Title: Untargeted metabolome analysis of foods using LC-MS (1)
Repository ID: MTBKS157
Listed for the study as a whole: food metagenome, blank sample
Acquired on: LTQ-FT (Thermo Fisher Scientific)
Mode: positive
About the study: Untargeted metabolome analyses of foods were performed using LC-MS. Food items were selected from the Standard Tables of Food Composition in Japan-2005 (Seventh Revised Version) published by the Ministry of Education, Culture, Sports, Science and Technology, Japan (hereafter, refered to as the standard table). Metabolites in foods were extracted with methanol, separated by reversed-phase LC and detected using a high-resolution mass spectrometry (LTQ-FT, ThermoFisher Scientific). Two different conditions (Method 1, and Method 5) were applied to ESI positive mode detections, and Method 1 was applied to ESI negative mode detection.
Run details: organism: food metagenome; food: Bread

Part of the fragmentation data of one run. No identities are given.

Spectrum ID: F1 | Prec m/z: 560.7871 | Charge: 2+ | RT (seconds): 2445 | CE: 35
# MZ	Int. (%)
316.0979	13
333.2413	5
403.4207	7
477.0244	100
477.9480	5
480.3127	6
525.3773	18
526.4168	5
542.3648	8
543.4819	5
551.7939	11
552.4719	13
579.4045	5
641.4736	10
788.4823	14
805.4758	77
806.4764	30
845.3943	9
952.4970	20
953.5356	9
973.5239	13
974.6314	5

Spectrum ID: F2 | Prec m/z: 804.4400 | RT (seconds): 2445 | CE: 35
# MZ	Int. (%)
610.2847	23
698.3721	16
701.0167	77
703.4311	19
713.6035	18
728.8366	19
737.5416	33
743.9359	48
752.1083	17
752.8587	21
755.0482	20
762.0339	27
768.4133	39
770.9563	17
777.4249	55
782.7968	23
786.3745	79
789.9926	32
791.7596	40
792.6317	38
793.7400	100
794.6541	26

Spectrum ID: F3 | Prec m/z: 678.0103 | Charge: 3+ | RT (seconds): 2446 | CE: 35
# MZ	Int. (%)
590.2863	17
596.3833	31
606.2676	19
644.3259	33
650.3047	65
654.2126	18
660.4156	46
666.2061	67
782.9940	32
785.6295	25
804.9542	47
849.1747	33
857.9609	22
858.6500	20
884.7661	57
893.4595	38
894.2227	37
1886.4491	45
1945.8519	21
1952.0250	100
1987.5764	24
1996.7737	19

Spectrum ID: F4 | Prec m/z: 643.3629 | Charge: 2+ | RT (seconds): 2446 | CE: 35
# MZ	Int. (%)
537.6526	100
538.4893	14
540.7330	8
569.3296	6
606.3493	5
626.0597	5
634.6592	7
680.4017	6
731.5663	6
978.6506	10
979.7114	6
1073.5928	7
1074.5742	6
1079.6188	9
1080.5906	6

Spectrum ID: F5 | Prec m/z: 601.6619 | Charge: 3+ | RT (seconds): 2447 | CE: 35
# MZ	Int. (%)
545.1290	100
546.4089	6
583.3401	10
587.1025	8
588.3569	7
591.8123	6
658.5525	4
673.8182	6
691.0156	4
694.1384	4
695.1248	6
817.0018	53
817.6793	6

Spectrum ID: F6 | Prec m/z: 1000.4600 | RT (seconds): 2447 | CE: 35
# MZ	Int. (%)
715.9028	18
775.1205	11
807.6498	13
821.9058	15
851.6813	15
893.1945	27
904.8978	14
942.5406	13
951.5779	26
955.6301	20
957.4587	66
962.0676	19
963.8209	44
964.4750	17
965.4497	29
966.5411	12
977.4402	19
981.3865	69
984.0635	73
985.4143	18
986.3074	100
986.9589	13

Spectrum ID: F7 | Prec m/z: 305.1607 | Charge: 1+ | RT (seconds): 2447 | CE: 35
# MZ	Int. (%)
111.9669	100
112.9990	43
257.0752	5
260.2697	9
265.0060	4
275.7589	6
288.1531	13

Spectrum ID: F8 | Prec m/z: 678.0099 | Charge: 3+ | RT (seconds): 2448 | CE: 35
# MZ	Int. (%)
590.2918	20
596.3057	25
606.2961	20
640.5079	25
644.1031	37
650.2647	67
660.3203	49
666.2491	100
783.1771	25
785.9342	15
804.9830	57
840.4042	12
849.3516	20
857.9363	14
858.5732	27
875.6819	11
884.7530	43
893.9617	41
1922.1429	62
1989.3762	14
1998.6683	16
1999.8292	18

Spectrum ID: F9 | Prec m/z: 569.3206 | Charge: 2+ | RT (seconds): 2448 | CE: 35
# MZ	Int. (%)
260.0408	30
373.2285	30
444.3849	22
518.5978	10
519.5445	26
520.5162	8
522.8702	10
531.9669	18
551.6137	19
552.2916	15
560.6229	26
602.2260	10
618.5297	26
619.3785	33
620.2288	8
730.9448	15
765.4277	87
766.6069	19
878.5764	100
879.5735	30
961.4586	32
962.5718	15

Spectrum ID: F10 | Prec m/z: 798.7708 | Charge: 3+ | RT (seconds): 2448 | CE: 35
# MZ	Int. (%)
673.4413	15
728.2618	100
732.0561	13
743.8023	45
774.4850	15
781.9633	13
890.4049	12
910.5667	16
993.8213	13
1015.5854	12
1079.6224	31
1091.6897	36
1846.7283	12
1901.3234	14
1929.4387	22
1960.4602	70
1965.1903	18
1967.0909	26
1967.7336	27
1978.1388	16
1989.4760	14
1994.6897	27

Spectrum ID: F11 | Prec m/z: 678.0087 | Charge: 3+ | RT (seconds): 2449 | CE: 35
# MZ	Int. (%)
596.1584	22
606.1984	24
640.4504	34
644.2390	52
650.2017	65
660.1000	56
666.1782	81
783.2051	39
785.5990	28
804.9182	100
848.8935	30
858.0912	43
875.7117	30
884.6404	37
893.4766	64
894.1375	28
1931.6296	35
1977.7650	83
1983.3733	27
1986.8148	22
1995.9537	27
1997.4872	86

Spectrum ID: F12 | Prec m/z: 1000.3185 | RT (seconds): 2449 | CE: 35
# MZ	Int. (%)
953.2789	32
956.1223	45
957.4127	43
961.8406	56
967.2788	29
979.2368	59
980.1152	54
986.3191	100
989.0922	41

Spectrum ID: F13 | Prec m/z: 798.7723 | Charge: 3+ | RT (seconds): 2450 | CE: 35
# MZ	Int. (%)
636.4722	9
728.2479	26
743.8856	14
771.4132	9
776.7455	10
780.1582	11
786.7794	12
866.8259	11
911.2546	17
911.9250	16
1079.6011	10
1091.3518	10
1936.0072	49
1959.6770	10
1965.1222	61
1982.2532	47
1984.1873	9
1985.5559	31
1986.6437	100
1989.7186	54
1991.8988	12
1994.9369	37

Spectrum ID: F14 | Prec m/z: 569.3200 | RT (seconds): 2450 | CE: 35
# MZ	Int. (%)
260.0582	75
373.2467	57
444.4645	37
478.9354	20
484.2476	14
503.9100	18
515.3624	14
517.4973	14
519.4351	78
522.9916	33
531.8242	33
535.4799	24
537.6481	15
538.4742	15
541.9012	28
542.9080	34
551.3331	41
552.0128	100
552.9097	24
556.4135	16
557.8582	64
560.6399	63

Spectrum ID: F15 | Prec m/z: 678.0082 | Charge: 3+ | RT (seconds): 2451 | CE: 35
# MZ	Int. (%)
596.2679	33
640.6194	26
644.1827	58
650.2330	100
654.3350	17
660.1915	53
666.2195	66
666.8611	19
782.9075	35
785.8237	21
804.9446	89
848.8044	34
849.5705	15
858.2412	43
875.5127	24
884.7892	66
893.7077	93
1925.8318	28
1934.3395	27
1962.5022	17
1978.4515	49
1989.8933	18

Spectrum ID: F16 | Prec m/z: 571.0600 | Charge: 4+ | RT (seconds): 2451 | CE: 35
# MZ	Int. (%)
426.3104	30
471.6006	23
538.3088	5
561.5838	4
646.3817	10
652.3594	16
679.3387	13
685.4279	12
706.6959	100
707.5778	9
752.3710	7
756.0312	4
770.3370	6
806.7532	13
869.4353	4
1955.6643	6

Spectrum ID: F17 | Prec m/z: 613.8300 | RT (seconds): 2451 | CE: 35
# MZ	Int. (%)
357.3879	19
385.1622	89
430.6735	22
531.4612	26
551.4297	23
569.3019	19
571.7820	23
573.5425	28
574.8570	41
577.8127	28
579.5850	22
582.3464	39
586.1567	35
587.0439	26
595.3652	80
596.1825	22
598.3392	67
600.2192	100
601.4457	64
602.2241	51
603.3065	29
604.9210	95

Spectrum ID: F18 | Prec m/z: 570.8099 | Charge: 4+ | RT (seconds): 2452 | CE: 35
# MZ	Int. (%)
376.7917	4
426.3535	37
435.3838	5
471.5704	29
538.2337	9
646.4142	16
652.3075	24
679.3348	18
685.4194	19
706.5314	100
707.1636	63
731.6895	6
752.3140	12
756.2303	10
770.2941	8
806.4989	12
807.3359	5
869.4373	5
1962.7825	6
1973.7303	7
1994.9045	11
1997.2489	11

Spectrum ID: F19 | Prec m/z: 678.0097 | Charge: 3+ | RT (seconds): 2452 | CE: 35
# MZ	Int. (%)
596.2785	37
606.2927	26
644.2383	54
650.0090	51
660.2065	55
666.1224	64
750.0828	25
804.7888	70
849.0245	32
858.0369	63
884.7327	66
893.7442	100
1796.5343	49
1894.2750	19
1952.0687	21
1953.6711	64
1969.0634	31
1970.0160	34
1975.0040	36
1980.7136	36
1986.0184	31
1994.5765	18

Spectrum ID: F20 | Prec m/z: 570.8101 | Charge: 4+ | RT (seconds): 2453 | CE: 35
# MZ	Int. (%)
327.2316	6
426.3425	58
427.4355	6
435.3281	7
471.6032	39
504.6398	6
538.3280	8
646.3484	17
652.4832	27
679.4440	23
685.5258	17
706.4562	91
707.2130	100
752.3737	11
756.2386	8
806.7131	21
869.4238	8
1974.6877	17
1979.2566	11
1993.5812	14
1996.1910	8
1999.6511	7

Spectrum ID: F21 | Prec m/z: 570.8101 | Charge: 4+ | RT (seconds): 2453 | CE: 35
# MZ	Int. (%)
426.3111	27
471.4959	16
538.2441	4
646.2478	9
652.2177	12
679.2778	9
685.1861	9
706.6738	100
752.3949	4
770.4672	4
806.7095	12
1970.1390	7

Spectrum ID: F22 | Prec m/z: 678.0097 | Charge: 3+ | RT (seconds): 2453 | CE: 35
# MZ	Int. (%)
590.2683	26
596.2885	36
606.4337	21
640.6505	33
644.2286	55
650.3101	74
654.3068	17
660.3333	71
666.3019	100
735.1134	15
783.2633	27
785.7521	18
804.9858	93
849.1815	42
858.2087	72
875.7295	21
884.4449	32
885.2032	46
893.5371	65
894.1822	54
1987.1399	86
1987.9247	38

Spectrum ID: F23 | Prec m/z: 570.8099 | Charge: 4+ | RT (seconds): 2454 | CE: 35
# MZ	Int. (%)
376.7891	4
426.3193	28
435.3129	5
471.5646	17
538.2479	5
646.3342	10
652.3852	17
679.3216	14
685.4313	12
706.6904	100
707.6109	8
752.3486	6
806.6525	11
1978.6659	11
1987.7296	16
1988.7860	8
1994.8649	5

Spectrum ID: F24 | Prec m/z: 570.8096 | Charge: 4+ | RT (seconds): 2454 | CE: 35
# MZ	Int. (%)
426.3008	26
471.4343	21
538.2232	4
646.3554	10
652.2946	17
679.3110	10
685.3531	11
706.6371	100
752.4424	6
756.0615	4
806.4841	8
869.4097	4
1944.9172	4
1961.9252	8
1975.9919	14
1986.0460	4
1990.2343	6

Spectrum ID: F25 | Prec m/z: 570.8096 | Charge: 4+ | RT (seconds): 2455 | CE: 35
# MZ	Int. (%)
327.0508	6
376.9429	6
426.3383	55
435.4494	9
471.6486	43
538.3835	9
646.5432	22
652.4254	29
669.2921	5
679.3292	19
680.0024	9
685.1120	11
685.7261	10
706.4723	100
707.1597	95
752.3456	13
756.2664	11
770.4872	10
806.4156	6
807.0311	14
869.3653	6
1999.9666	18

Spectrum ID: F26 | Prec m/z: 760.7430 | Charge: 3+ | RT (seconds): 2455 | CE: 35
# MZ	Int. (%)
327.1973	5
652.1364	5
685.1146	8
977.8127	100
978.8506	5
1027.3444	22
1932.0643	16
1936.2367	6
1943.2872	6
1956.5958	5
1975.8861	6
1981.1707	22
1987.7035	5
1989.2820	6
1993.2347	11
1994.5577	11
1999.4589	11

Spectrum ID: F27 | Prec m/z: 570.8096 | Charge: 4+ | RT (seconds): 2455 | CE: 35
# MZ	Int. (%)
376.6605	5
426.2682	29
427.0801	7
435.2906	5
471.5362	17
646.3339	13
652.2581	13
652.9119	7
679.6125	13
685.7729	6
706.7078	100
707.7368	18
752.3500	7
756.2432	6
770.3869	7
806.7224	10
869.4313	5
1885.0533	5
1979.1454	5
1996.0311	7
1996.9211	30
1999.5485	6

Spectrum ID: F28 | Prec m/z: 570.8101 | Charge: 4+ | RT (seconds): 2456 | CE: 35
# MZ	Int. (%)
426.2985	28
471.5162	19
538.2410	5
646.4058	12
652.2761	15
679.3146	9
685.2606	13
706.6589	100
752.3502	10
756.2019	5
770.4025	5
806.6343	11
869.4199	5
1997.8446	7

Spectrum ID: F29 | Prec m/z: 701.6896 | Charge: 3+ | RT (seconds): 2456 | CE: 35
# MZ	Int. (%)
458.2941	47
458.9575	31
529.7256	21
586.4307	81
594.9352	98
595.7089	39
657.5551	44
690.1736	22
915.5176	100
916.5852	32
920.2337	28
929.1708	79
929.9084	18
985.9221	32
1188.6324	36
1189.6969	22
1818.0785	32
1952.0989	39
1982.2585	18
1991.6272	37
1995.2877	42
1999.3375	21

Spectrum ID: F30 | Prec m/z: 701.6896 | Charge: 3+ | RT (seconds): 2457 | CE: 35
# MZ	Int. (%)
458.3230	41
586.6763	41
594.9716	100
657.6797	30
675.7510	18
690.3669	21
692.2899	28
865.4006	31
915.5757	73
916.6831	20
920.1636	21
929.1299	80
985.8852	29
1188.7197	29
1189.7356	23
1955.5554	20
1956.9504	28
1959.2963	25
1978.0009	25
1981.9968	20
1985.7870	19
1987.1990	36

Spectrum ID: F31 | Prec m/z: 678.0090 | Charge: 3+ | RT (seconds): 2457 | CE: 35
# MZ	Int. (%)
590.1130	30
596.1777	40
606.2045	34
644.1805	37
650.0508	59
659.7846	43
666.1530	73
785.7205	36
804.7844	63
848.9707	60
858.1342	91
875.6730	39
884.4751	60
893.4443	100
894.0859	48
1939.8049	37
1943.7743	28
1972.6462	55
1979.4645	26
1987.2994	98
1993.4581	74
1999.6595	89

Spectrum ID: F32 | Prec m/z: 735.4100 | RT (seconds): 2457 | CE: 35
# MZ	Int. (%)
357.2901	15
371.0912	11
440.9296	16
499.1295	12
567.3392	37
606.1680	20
620.8585	17
624.6417	9
654.8827	13
679.6423	35
692.1436	16
696.9468	65
700.2620	13
702.2809	62
713.9033	30
715.6511	100
717.2226	53
721.0944	63
722.1038	10
723.0176	48
724.0341	26
726.1498	90

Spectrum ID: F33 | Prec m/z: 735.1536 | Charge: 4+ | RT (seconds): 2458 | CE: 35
# MZ	Int. (%)
648.0546	13
665.8049	54
702.6551	87
721.6525	10
722.9560	9
750.8289	11
820.9349	12
839.8863	10
863.8741	35
887.5069	100
936.5110	28
1863.6731	7
1892.5360	18
1898.4156	9
1939.4159	40
1957.0398	23
1966.9615	28
1969.7391	58
1977.9403	16
1979.5333	9
1983.6569	12
1993.4332	33

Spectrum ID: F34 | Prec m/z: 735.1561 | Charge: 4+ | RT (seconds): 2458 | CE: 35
# MZ	Int. (%)
702.3066	6
713.8464	7
887.3676	20
893.1251	6
1795.5348	12
1901.4506	13
1905.2526	14
1907.4435	28
1922.4979	13
1943.3547	6
1948.5319	36
1949.9812	11
1956.1305	7
1958.6407	15
1965.1105	6
1973.6033	28
1978.0717	7
1979.7096	18
1983.4530	100
1989.3698	34
1994.1813	42
1999.7350	11

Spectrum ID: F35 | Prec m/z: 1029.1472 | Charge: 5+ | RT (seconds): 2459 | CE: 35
# MZ	Int. (%)
682.6166	14
821.7230	34
853.5145	14
969.3914	30
970.6946	14
1006.7002	16
1167.2369	54
1214.3668	15
1315.7583	21
1391.3319	21
1899.7662	14
1921.2291	14
1922.4369	13
1925.0027	79
1939.3577	68
1940.8759	16
1954.2200	34
1965.3705	14
1966.8878	23
1972.8593	42
1977.0753	23
1981.3422	100

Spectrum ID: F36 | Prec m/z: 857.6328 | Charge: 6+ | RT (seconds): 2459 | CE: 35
# MZ	Int. (%)
777.2646	16
821.6204	31
823.1457	14
833.6509	19
839.6516	14
842.6906	25
922.8698	14
957.1477	15
973.4385	16
978.1721	13
985.4780	31
998.3643	34
1018.2275	19
1036.2443	14
1926.7649	55
1951.3856	15
1952.7345	41
1964.3636	64
1979.8328	86
1990.4875	15
1992.6788	18
1998.7240	100

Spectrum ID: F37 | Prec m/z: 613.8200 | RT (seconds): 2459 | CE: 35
# MZ	Int. (%)
247.1111	70
421.7206	23
423.5070	35
430.8309	19
480.7185	40
527.4918	35
534.9061	42
551.8031	37
552.4166	100
555.2770	33
571.5625	25
579.0273	37
583.3766	21
586.0231	34
588.6339	29
593.7297	18
596.9180	21
598.0206	30
599.9492	41
602.5424	53
604.0301	83
605.1357	36

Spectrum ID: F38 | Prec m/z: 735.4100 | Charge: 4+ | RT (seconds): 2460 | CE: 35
# MZ	Int. (%)
717.6517	9
721.5046	14
842.3906	8
1897.7288	7
1903.9860	7
1952.2717	50
1959.7257	11
1960.4730	20
1965.1488	45
1967.0470	12
1972.5134	58
1974.2196	11
1975.9120	15
1985.4094	17
1986.6781	80
1988.0988	13
1990.4491	64
1991.7488	32
1995.4294	19
1996.5558	76
1997.7374	100
1999.8746	8

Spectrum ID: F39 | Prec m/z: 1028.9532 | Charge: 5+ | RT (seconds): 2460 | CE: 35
# MZ	Int. (%)
821.6499	39
875.8531	14
969.4563	21
1044.1699	12
1167.4120	96
1168.2308	17
1216.5223	23
1260.7004	13
1315.7825	23
1359.4545	21
1391.7037	16
1903.6761	16
1923.5558	29
1932.9059	42
1942.7576	47
1955.9757	12
1960.7897	17
1965.1163	16
1977.1962	23
1983.4369	22
1986.1617	100
1994.6345	40

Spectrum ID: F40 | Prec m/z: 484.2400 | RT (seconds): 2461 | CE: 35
# MZ	Int. (%)
176.9705	8
234.1028	100
251.1876	7
290.3412	5
304.3137	6
305.2307	14
308.1906	33
322.2782	37
466.2861	16
467.3258	41

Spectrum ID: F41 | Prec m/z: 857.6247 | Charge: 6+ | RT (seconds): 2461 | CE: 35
# MZ	Int. (%)
755.5759	10
809.6246	11
825.2060	10
833.3101	12
839.6017	17
843.0523	16
878.8730	10
962.3531	10
1918.2137	13
1930.2717	12
1944.4735	14
1952.3732	10
1963.7634	18
1966.6324	17
1969.4550	35
1979.6740	22
1987.4104	21
1992.4293	100
1994.0743	94
1995.8976	10
1997.7415	14
1998.6091	18

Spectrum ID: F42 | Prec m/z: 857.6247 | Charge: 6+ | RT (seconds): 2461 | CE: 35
# MZ	Int. (%)
777.4639	23
821.6246	23
824.4017	16
841.3218	16
842.8497	44
844.0469	16
932.4909	16
985.5053	59
1003.0045	17
1011.3714	15
1932.4264	52
1933.1654	21
1934.5570	19
1935.2147	27
1935.8907	35
1952.4913	39
1972.8358	18
1984.1946	15
1987.5546	15
1992.1594	100
1995.9586	31
1999.0841	18

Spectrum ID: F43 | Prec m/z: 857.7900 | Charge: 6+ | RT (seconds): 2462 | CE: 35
# MZ	Int. (%)
777.4156	23
842.8557	74
843.6558	33
943.4327	39
985.5266	42
1767.3485	34
1879.8171	28
1880.8253	32
1907.0363	100
1917.2838	28
1922.0258	27
1938.4139	23
1947.0194	56
1953.3856	35
1966.9835	62
1976.4241	89
1978.3754	87
1980.5686	66
1987.0853	22
1991.0017	30
1992.6327	25
1993.4220	34

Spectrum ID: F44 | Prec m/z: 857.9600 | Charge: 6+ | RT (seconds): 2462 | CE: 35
# MZ	Int. (%)
777.0036	5
839.6240	5
842.9462	12
844.4717	7
943.4431	13
985.7151	14
1903.6469	7
1908.7162	5
1910.7581	7
1911.7333	7
1914.1171	12
1921.6976	6
1930.2146	11
1931.4929	8
1936.3798	12
1943.5775	9
1963.2117	9
1966.4581	100
1973.7113	7
1974.8458	8
1982.3118	17
1999.8407	21

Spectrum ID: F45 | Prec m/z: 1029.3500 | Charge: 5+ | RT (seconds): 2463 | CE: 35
# MZ	Int. (%)
748.1077	13
821.7168	34
875.9330	19
969.4893	34
970.5448	11
1135.4059	11
1167.5999	100
1186.8064	10
1216.4092	39
1259.9962	18
1315.7585	26
1358.9899	11
1391.5924	15
1392.3374	11
1852.5531	10
1920.7004	26
1934.9122	18
1938.4441	18
1940.5472	17
1947.4724	12
1973.7527	49
1981.0446	55

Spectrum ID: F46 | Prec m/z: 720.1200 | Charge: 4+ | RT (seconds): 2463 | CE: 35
# MZ	Int. (%)
439.9944	26
573.7040	22
612.6987	27
634.4090	23
667.2334	90
702.3950	23
703.3187	19
705.3963	27
708.7551	28
709.4681	68
748.5706	60
878.4133	57
918.4478	57
919.1370	47
1000.1312	100
1122.1123	66
1122.7700	21
1921.4304	44
1953.9398	84
1964.2277	24
1968.2958	21
1991.6432	48

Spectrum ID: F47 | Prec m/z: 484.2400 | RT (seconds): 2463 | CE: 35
# MZ	Int. (%)
172.1519	4
177.0674	10
220.0354	5
234.0667	100
251.1544	4
290.3148	6
305.3809	10
308.3224	42
322.2970	41
466.3149	17
467.3106	37

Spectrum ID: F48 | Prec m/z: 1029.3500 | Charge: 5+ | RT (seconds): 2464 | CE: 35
# MZ	Int. (%)
748.2137	19
821.5872	49
875.8094	31
969.4592	42
970.4415	15
1044.0977	17
1135.2281	13
1167.1742	100
1167.8110	67
1187.2839	27
1216.3516	33
1217.1174	16
1218.9910	13
1260.0518	18
1260.8951	12
1315.6906	30
1316.6495	16
1359.1075	13
1391.6437	40
1392.7609	14
1863.3820	19
1982.1217	85

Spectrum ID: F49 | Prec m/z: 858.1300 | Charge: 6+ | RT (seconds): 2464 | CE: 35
# MZ	Int. (%)
777.3348	25
778.6732	14
821.4056	11
822.3965	12
826.0473	13
840.0273	10
842.8165	97
843.5986	30
844.8935	14
943.5934	58
957.1213	11
985.6785	100
989.5740	11
998.4193	29
1018.3408	28
1022.5539	18
1036.0369	12
1878.3782	28
1965.2550	22
1980.5081	46
1985.9154	44
1992.7347	16

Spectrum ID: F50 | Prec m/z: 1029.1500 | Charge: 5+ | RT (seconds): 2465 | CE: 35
# MZ	Int. (%)
747.9180	17
821.4910	31
875.9806	22
969.4502	34
970.5696	15
1167.3896	100
1187.4097	11
1216.2527	20
1260.1058	25
1315.7167	22
1359.0983	12
1391.3553	18
1392.2323	12
1392.8761	14
1974.3914	13
1976.9270	35
1977.7836	11
1983.7556	19
1987.8617	41
1993.2986	13
1993.9952	94
1996.8215	15

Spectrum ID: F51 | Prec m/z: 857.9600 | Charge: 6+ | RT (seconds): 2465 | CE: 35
# MZ	Int. (%)
827.4956	14
836.4027	8
842.8801	9
978.8594	9
982.0189	9
1902.1700	9
1904.4340	67
1925.4211	32
1939.5385	16
1958.8424	32
1959.6888	42
1962.6794	100
1973.9615	31
1975.1073	8
1975.9431	41
1978.0106	26
1982.8362	63
1983.7024	11
1986.2797	26
1992.1202	32
1994.4515	17
1996.2577	12

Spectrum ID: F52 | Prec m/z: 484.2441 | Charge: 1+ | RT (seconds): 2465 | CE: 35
# MZ	Int. (%)
177.0106	11
234.1089	100
251.0869	5
305.2780	11
308.2441	37
322.2529	39
466.3415	17
467.4164	29

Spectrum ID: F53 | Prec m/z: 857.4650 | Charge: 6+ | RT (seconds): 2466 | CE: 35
# MZ	Int. (%)
1893.6013	4
1943.6521	7
1951.6283	6
1967.8390	100
1974.4088	4
1979.9182	7
1987.4889	28

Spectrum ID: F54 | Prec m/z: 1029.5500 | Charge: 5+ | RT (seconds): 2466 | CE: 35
# MZ	Int. (%)
748.2161	11
821.6671	45
822.5951	15
876.0162	26
969.4449	41
970.5063	12
1167.0334	25
1167.6584	95
1187.0779	15
1214.9768	15
1216.4238	37
1219.0009	13
1259.8870	14
1260.7832	13
1315.7297	23
1359.2595	25
1391.1241	12
1391.7750	31
1392.5420	20
1981.5873	100
1987.6093	16
1992.9797	11

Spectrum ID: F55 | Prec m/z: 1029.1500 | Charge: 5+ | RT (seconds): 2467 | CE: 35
# MZ	Int. (%)
747.9868	12
821.5635	24
822.3007	17
875.6558	27
957.2397	20
969.4639	26
1167.3408	100
1216.3787	33
1218.8717	10
1260.1176	25
1315.7570	27
1358.9020	24
1391.8059	23
1392.7626	21
1903.7550	12
1946.7186	21
1948.6251	34
1966.7800	10
1967.7755	16
1973.6498	60
1978.0377	45
1996.8674	71

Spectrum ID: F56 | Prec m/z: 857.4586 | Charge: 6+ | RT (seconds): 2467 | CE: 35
# MZ	Int. (%)
777.4171	19
821.4969	15
824.6473	10
839.8196	18
842.9825	65
844.0508	22
904.2151	7
943.6931	57
957.4134	17
973.7642	10
985.7546	85
998.5446	25
999.3589	8
1011.4634	8
1018.3060	11
1022.4968	9
1167.2859	9
1927.8010	24
1932.4583	12
1939.9000	16
1945.6726	100
1970.4944	9

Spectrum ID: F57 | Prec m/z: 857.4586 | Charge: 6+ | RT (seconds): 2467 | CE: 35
# MZ	Int. (%)
628.6623	18
843.7128	15
939.0388	17
967.7538	14
1004.6482	20
1154.9640	21
1899.6355	19
1923.9397	45
1932.8627	43
1939.9827	100
1943.1741	21
1953.6720	19
1958.2362	27
1962.8021	14
1967.2574	39
1973.4083	37
1976.5309	45
1978.2322	49
1985.6908	26
1991.0331	17
1991.9979	15
1994.5746	26

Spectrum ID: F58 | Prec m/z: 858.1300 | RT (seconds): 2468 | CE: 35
# MZ	Int. (%)
383.4120	18
560.4909	22
627.2210	20
647.2878	19
688.9929	17
725.4558	37
727.1076	52
749.5262	36
757.7318	23
768.2500	21
773.2106	47
789.2185	30
813.1917	23
814.0685	43
816.6962	24
828.5905	100
829.3986	18
837.1996	24
839.6304	50
840.6028	17
846.6513	21
847.7394	64

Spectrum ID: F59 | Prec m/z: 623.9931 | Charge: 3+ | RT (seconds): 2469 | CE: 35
# MZ	Int. (%)
246.9772	12
318.1486	8
536.1434	13
542.2050	19
596.2600	100
605.7493	6
606.4056	54
611.6703	10
612.3020	83
696.0483	7
731.8511	7
735.3100	13
750.1560	11
767.9721	21
768.6208	17
770.5549	8
777.1257	41
785.7230	17
794.6170	10
803.6280	50
804.6241	4
812.6795	71

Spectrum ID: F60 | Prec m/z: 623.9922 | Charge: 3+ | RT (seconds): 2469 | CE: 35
# MZ	Int. (%)
247.0834	13
318.1149	13
536.2027	23
542.2309	19
596.1734	100
600.0421	9
606.0992	76
611.0815	10
612.1751	91
696.5426	9
731.5558	13
735.0365	10
749.9929	14
759.0520	10
768.1205	47
770.5974	16
777.2396	53
785.5916	11
794.6185	16
803.4362	39
804.0729	22
812.6633	82

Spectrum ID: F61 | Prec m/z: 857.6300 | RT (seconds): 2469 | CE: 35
# MZ	Int. (%)
568.6624	37
598.2429	21
672.0820	50
685.5374	35
693.5228	39
708.7223	51
719.4490	22
733.7829	38
736.6993	22
764.8174	47
782.4129	27
788.8558	33
798.7262	26
808.9529	38
812.4145	69
822.7919	26
824.0337	53
839.1113	100
839.7410	31
842.4329	27
845.2961	28
848.8027	61

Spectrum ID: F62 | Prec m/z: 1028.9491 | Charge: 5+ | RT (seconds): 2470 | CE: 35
# MZ	Int. (%)
748.2437	13
821.7651	34
875.8689	38
969.4573	40
970.5917	19
1135.2318	13
1167.4807	100
1168.3098	19
1187.2906	14
1216.4908	39
1259.9988	27
1293.0571	12
1315.7521	17
1391.5039	17
1392.9878	11
1393.8986	14
1938.8690	48
1961.9225	23
1964.0399	14
1969.9086	23
1984.8978	13
1998.0841	36

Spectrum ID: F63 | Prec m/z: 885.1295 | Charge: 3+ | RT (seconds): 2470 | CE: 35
# MZ	Int. (%)
867.7242	5
1026.4104	5
1909.5536	7
1934.3669	5
1958.5209	9
1967.7869	46
1972.5587	5
1974.2628	25
1977.1554	11
1985.7882	6
1987.7806	6
1995.1238	100
1995.7260	17
1999.0475	5
